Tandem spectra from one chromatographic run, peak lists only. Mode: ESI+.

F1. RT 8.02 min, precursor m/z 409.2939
134.087;4 / 171.139;9 / 239.130;7 / 288.061;5 / 409.288;100

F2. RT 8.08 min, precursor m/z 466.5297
84.060;8 / 109.100;6 / 214.142;8 / 253.077;6 / 302.059;6 / 439.009;5 / 445.204;10 / 449.110;5 / 466.535;100

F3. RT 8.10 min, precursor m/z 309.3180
97.101;28 / 99.116;21 / 129.090;21 / 204.892;24 / 268.296;27 / 307.749;29 / 309.316;100

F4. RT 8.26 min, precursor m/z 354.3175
95.016;23 / 101.046;12 / 113.076;10 / 114.086;10 / 115.057;10 / 129.070;9 / 131.090;24 / 147.084;13 / 171.045;12 / 224.889;14 / 239.156;11 / 251.129;10 / 293.293;11 / 310.309;18 / 313.280;16 / 314.291;15 / 317.804;9 / 331.303;78 / 332.312;34 / 333.314;9 / 352.355;12 / 354.316;100

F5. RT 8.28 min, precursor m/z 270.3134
85.099;65 / 123.111;59 / 139.151;71 / 212.039;100

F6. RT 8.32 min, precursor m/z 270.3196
85.102;100 / 146.084;67 / 172.088;90 / 211.205;77 / 251.073;83

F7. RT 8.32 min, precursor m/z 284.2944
85.099;5 / 107.073;8 / 133.101;15 / 171.134;6 / 177.100;6 / 182.151;5 / 214.234;7 / 221.038;5 / 242.091;8 / 259.857;5 / 260.885;7 / 266.201;6 / 284.297;100

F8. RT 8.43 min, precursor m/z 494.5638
98.980;14 / 99.116;6 / 111.116;6 / 164.066;8 / 169.033;4 / 185.135;6 / 205.197;5 / 245.082;4 / 247.049;4 / 283.151;7 / 283.251;5 / 283.274;6 / 307.302;6 / 307.375;4 / 346.026;4 / 433.317;8 / 435.331;4 / 435.357;5 / 437.363;6 / 451.796;6 / 492.328;8 / 494.565;100

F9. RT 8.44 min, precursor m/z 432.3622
95.085;4 / 98.983;100 / 111.043;4 / 116.994;5 / 125.060;4 / 151.071;9 / 151.145;6 / 161.100;5 / 164.077;7 / 167.066;5 / 185.101;6 / 189.080;4 / 191.106;12 / 197.007;4 / 232.979;5 / 235.135;4 / 267.153;5 / 325.318;5 / 326.304;4 / 430.321;3 / 430.379;6 / 432.357;10

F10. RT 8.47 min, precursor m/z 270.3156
85.101;6 / 231.121;8 / 238.119;7 / 260.002;5 / 270.317;100

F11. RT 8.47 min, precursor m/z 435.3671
98.983;100 / 99.115;4 / 116.994;16 / 166.988;4 / 214.006;4 / 247.238;4 / 267.175;5 / 270.126;4 / 319.002;3 / 433.299;5

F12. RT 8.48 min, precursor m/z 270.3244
99.117;60 / 124.121;62 / 158.151;100 / 176.086;88 / 183.087;50 / 213.118;83 / 230.108;62 / 230.250;86

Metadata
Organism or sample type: Homo sapiens
Mass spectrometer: maXis impact HD
Extract: 90% ethanol-water
Material: stool (fecal swab)
Method: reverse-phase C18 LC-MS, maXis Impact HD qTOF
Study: American Gut Phase 1 - Metabolomics
Keywords: human, stool, fecal, metabolome
